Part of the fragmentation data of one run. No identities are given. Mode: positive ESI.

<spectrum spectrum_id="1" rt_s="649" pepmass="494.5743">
<mz>455.310 226.949 492.547 430.922 491.306 362.928 158.962 294.942 453.787 471.794 270.317 306.904 413.820 492.801 151.148 327.179 397.106 492.218 316.790 221.127 357.149 434.066</mz>
<abundance>100 60 47 40 37 35 33 29 28 26 25 23 23 23 22 22 22 22 21 21 20 20</abundance>
</spectrum>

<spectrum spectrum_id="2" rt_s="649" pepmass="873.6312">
<mz>455.311 441.297 457.271 226.951 453.296 442.302 430.910 458.264 158.964 439.506 456.319 457.314 243.942 458.329 869.573 600.864 523.589 702.870 163.108 316.160 438.489 871.581</mz>
<abundance>100 92 44 32 29 23 19 18 14 14 14 12 12 10 10 10 9 9 9 9 9 9</abundance>
</spectrum>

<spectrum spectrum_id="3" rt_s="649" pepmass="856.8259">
<mz>441.297 442.301 438.501 443.299 315.159 226.949 439.506</mz>
<abundance>100 20 11 4 3 3 2</abundance>
</spectrum>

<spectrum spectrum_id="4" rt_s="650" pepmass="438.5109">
<mz>372.163 322.869 132.991 214.248 158.958 360.141 262.010 270.312 306.893 265.151 272.933 366.270 424.265 260.913 157.012 327.113 347.377 406.211 432.462 395.291 199.161 371.153</mz>
<abundance>100 66 65 65 62 59 58 57 57 56 56 52 52 49 48 48 48 48 48 47 46 46</abundance>
</spectrum>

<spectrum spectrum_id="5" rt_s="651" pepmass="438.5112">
<mz>315.153 242.283 371.172 388.769 436.405 435.219 177.122 419.377 214.255 301.216 313.331 302.183 359.009 265.851 321.879 142.157 215.089 376.993 421.744 179.095 90.975 218.859</mz>
<abundance>100 82 76 64 64 57 53 51 50 50 48 47 47 46 46 44 43 42 41 40 39 39</abundance>
</spectrum>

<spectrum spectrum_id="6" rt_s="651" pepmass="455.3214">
<mz>453.292 410.204 329.173 453.798 232.124 182.892 387.335 447.511 392.309 453.259 215.086 315.155 453.217 389.853 105.068 318.933 371.158 418.285</mz>
<abundance>100 41 38 32 31 30 29 28 27 27 26 26 26 25 24 24 24 24</abundance>
</spectrum>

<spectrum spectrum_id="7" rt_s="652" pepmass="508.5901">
<mz>441.297 442.301 226.957 196.098 271.318 297.181 299.760 442.871 504.846 235.126 505.340 168.017 332.963 506.332 255.044 443.313 446.901 471.251 128.149 438.930 506.542 256.300</mz>
<abundance>100 39 13 11 10 10 10 10 10 9 9 9 9 9 8 8 8 8 8 8 8 8</abundance>
</spectrum>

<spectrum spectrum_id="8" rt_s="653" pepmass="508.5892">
<mz>441.294 442.300 374.891 506.563 217.100 308.902 505.836 406.758 437.232 453.789 270.327 399.796 242.274 188.982 446.431 284.330 505.374 228.031 259.091 261.068 306.999 427.264</mz>
<abundance>100 34 33 27 23 20 19 18 18 18 17 17 17 16 16 16 16 16 16 15 15 15</abundance>
</spectrum>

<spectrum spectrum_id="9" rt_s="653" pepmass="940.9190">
<mz>522.596 523.598 226.949 508.572 498.900 362.921 524.603 363.929 441.292 455.316 430.916 499.233 634.887 259.960 294.932 270.320 782.288 741.877 187.102 566.902 339.155 448.376</mz>
<abundance>100 35 29 8 8 7 6 6 6 5 5 5 5 5 4 4 4 4 4 4 4 4</abundance>
</spectrum>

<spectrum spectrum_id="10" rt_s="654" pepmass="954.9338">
<mz>522.597 523.595 410.774 268.057 524.593 749.551 762.399 430.922 515.727 148.042 611.331 140.973 209.036 379.821 413.222 926.554 336.931 377.130 566.916 876.689 362.927 442.876</mz>
<abundance>100 22 13 10 10 10 10 9 9 9 9 9 9 9 9 9 9 9 8 8 8 8</abundance>
</spectrum>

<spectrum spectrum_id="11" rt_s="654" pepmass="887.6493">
<mz>455.313 456.318 466.539 457.321 226.950 311.106 209.039 496.373 362.923 660.786 323.156 524.833 470.825 418.872 498.901 221.118 536.990 614.365 323.195 388.868 698.760 721.528</mz>
<abundance>100 40 16 15 13 8 8 7 7 7 7 7 7 6 6 6 6 6 6 6 6 6</abundance>
</spectrum>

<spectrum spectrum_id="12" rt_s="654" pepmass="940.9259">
<mz>522.595 523.594 508.586 226.950 524.600 430.906 158.964 362.922 634.873 288.957 519.585 791.824 855.842 877.856 674.129 209.038 441.308 739.585 465.210 509.574 610.907 718.857</mz>
<abundance>100 43 21 17 17 16 12 8 8 8 8 8 8 8 7 7 7 7 7 7 7 7</abundance>
</spectrum>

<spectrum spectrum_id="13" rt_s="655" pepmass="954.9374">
<mz>522.595 523.600 524.607 352.912 226.950 431.925 227.958 658.935 237.155 109.061 796.794 884.970 928.754 404.905 444.863 456.299 509.455 522.652 357.130 423.242 822.166 158.964</mz>
<abundance>100 47 12 10 10 9 9 8 8 8 7 7 7 7 7 7 7 6 6 6 6 6</abundance>
</spectrum>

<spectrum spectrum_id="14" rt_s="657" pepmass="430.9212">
<mz>226.951 158.965 429.319 149.024 252.879 427.302 293.172 135.121 167.031 311.301 406.028 429.167 119.090 163.111 307.190 141.165 259.081 283.272 127.158 428.739 428.311 250.879</mz>
<abundance>100 50 17 13 12 12 11 10 10 8 8 8 8 8 7 7 7 7 6 6 6 6</abundance>
</spectrum>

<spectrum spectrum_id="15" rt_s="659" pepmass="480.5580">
<mz>480.553 441.299 442.296 477.305 433.336 172.121 448.285 213.090 150.023 459.226 177.028 345.921 149.022 240.264 434.336 242.283 276.166 442.028 254.283 275.167 293.169 304.265</mz>
<abundance>100 21 12 7 7 5 5 5 5 4 4 4 4 4 4 4 4 4 3 3 3 3</abundance>
</spectrum>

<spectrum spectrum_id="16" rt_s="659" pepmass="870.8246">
<mz>441.297 455.315 438.504 226.953 442.302 456.319 439.508 158.964 440.509 566.891 362.926 702.861 457.326 439.158 265.961 320.863 399.877 281.140 287.168 315.163 433.347 668.742</mz>
<abundance>100 81 55 28 26 21 20 14 14 12 11 7 7 7 6 6 6 6 6 6 6 6</abundance>
</spectrum>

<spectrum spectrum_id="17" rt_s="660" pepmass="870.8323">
<mz>441.297 455.312 438.504 439.506 226.950 442.297 566.889 456.313 430.917 158.961 440.509 631.526 151.109 457.330 175.974 318.866 482.316 184.889 257.951 443.316 159.114 334.239</mz>
<abundance>100 92 77 52 41 35 30 30 15 13 13 9 9 9 8 8 8 8 8 8 8 8</abundance>
</spectrum>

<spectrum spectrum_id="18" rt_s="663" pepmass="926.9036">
<mz>494.566 495.573 226.951 455.326 430.923 496.570 265.950 924.016 924.635 444.139 213.171 508.579 774.777 541.345 362.953 158.961 324.077 193.117 261.088 486.857 547.358 232.884</mz>
<abundance>100 45 37 19 17 13 12 11 10 9 9 9 9 9 8 8 8 8 8 8 8 8</abundance>
</spectrum>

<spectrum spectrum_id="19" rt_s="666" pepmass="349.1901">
<mz>197.880 182.890 201.071 175.031 215.046 324.198 108.083 347.127 347.258</mz>
<abundance>100 85 85 81 80 76 69 56 44</abundance>
</spectrum>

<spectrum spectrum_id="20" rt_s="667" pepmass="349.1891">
<mz>347.175 347.133 347.265 137.059 222.010 347.325 306.079 158.964 347.228 236.907 322.209 310.223</mz>
<abundance>100 80 60 55 52 49 47 46 46 43 41 40</abundance>
</spectrum>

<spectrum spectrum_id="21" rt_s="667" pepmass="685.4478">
<mz>683.434 685.441 272.198 363.201 256.920 492.758 244.920 294.092 362.930 545.812 151.070 252.879 315.181 247.095 390.378 513.998 358.143 463.791 90.976 199.089 296.133 665.496</mz>
<abundance>100 50 11 10 10 9 9 9 9 9 9 9 9 9 9 9 9 9 8 8 8 8</abundance>
</spectrum>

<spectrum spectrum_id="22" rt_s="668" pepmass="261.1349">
<mz>259.117 188.988 180.986 198.096 253.050 184.119 259.088 259.280</mz>
<abundance>100 75 70 70 64 59 59 55</abundance>
</spectrum>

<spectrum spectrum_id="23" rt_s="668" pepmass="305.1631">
<mz>305.159 303.138 137.099 225.974 150.830 236.096 51.907 303.190</mz>
<abundance>100 12 8 8 8 8 6 6</abundance>
</spectrum>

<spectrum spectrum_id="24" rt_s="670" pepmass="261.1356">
<mz>261.132 259.283 259.127 192.070 213.915 222.989 178.989 230.116 173.130 214.938 93.872</mz>
<abundance>100 6 4 4 4 4 3 3 3 3 3</abundance>
</spectrum>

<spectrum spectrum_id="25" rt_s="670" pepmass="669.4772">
<mz>226.951 362.925 158.964 667.404 430.910 235.130 499.909 639.544 371.174 599.543 90.977 301.217 600.333 393.213 265.960 432.927 249.151 666.431 283.268 648.712 333.865 510.583</mz>
<abundance>100 48 37 34 21 21 15 15 14 14 14 14 14 13 13 13 13 13 12 12 12 12</abundance>
</spectrum>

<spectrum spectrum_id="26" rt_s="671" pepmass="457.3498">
<mz>455.312 345.215 233.091 120.965 346.218 454.493 455.505 251.098 234.092 252.882 367.910 293.137 212.987 218.250 259.231 329.389 246.204 232.980 256.955 413.318 447.663 320.861</mz>
<abundance>100 59 21 11 8 5 4 4 4 3 3 3 3 3 3 2 2 2 2 2 2 2</abundance>
</spectrum>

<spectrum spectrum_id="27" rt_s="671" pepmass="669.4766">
<mz>226.952 362.929 667.393 158.961 667.180 667.478 430.903 283.266 498.897 665.747 234.112 311.186 295.951 345.218 666.996 260.020 313.311 176.974 601.389 635.895 235.136 311.287</mz>
<abundance>100 50 50 32 29 29 28 26 25 24 23 22 22 21 21 21 21 20 19 19 19 19</abundance>
</spectrum>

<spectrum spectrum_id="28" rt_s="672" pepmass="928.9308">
<mz>494.563 495.568 496.560 226.949 497.569 508.581 336.663 599.426 201.163 457.830 158.964 420.886 591.200 791.426 175.953 227.947 253.081 628.848 728.777 390.857 619.282 813.554</mz>
<abundance>100 38 11 7 6 5 5 5 5 4 4 4 4 4 4 4 4 4 4 4 4 4</abundance>
</spectrum>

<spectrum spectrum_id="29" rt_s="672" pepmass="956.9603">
<mz>522.597 523.601 226.950 524.607 430.914 956.973 509.562 576.308 90.972 445.161 518.550 613.418 681.314 892.777 438.501 195.174 420.899 525.350 520.584 547.849 634.420 569.273</mz>
<abundance>100 39 15 11 7 6 5 5 5 5 5 5 5 5 5 5 5 5 5 5 5 5</abundance>
</spectrum>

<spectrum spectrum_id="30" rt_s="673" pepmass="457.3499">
<mz>455.312 345.215 233.091 120.965 454.509 234.094 346.216 347.221 184.891 455.502 251.102 320.860 392.222 250.296 418.949 162.153 122.971 185.886 237.200 377.767 390.026 440.090</mz>
<abundance>100 53 19 9 6 6 5 5 4 4 3 3 3 3 3 2 2 2 2 2 2 2</abundance>
</spectrum>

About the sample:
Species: Cyanobacteria
MS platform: maXis
Preparation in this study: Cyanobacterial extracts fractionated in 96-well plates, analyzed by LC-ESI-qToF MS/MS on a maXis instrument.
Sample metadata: method: LC-ESI-qToF MS/MS, maXis
Title: Cyanobacteria
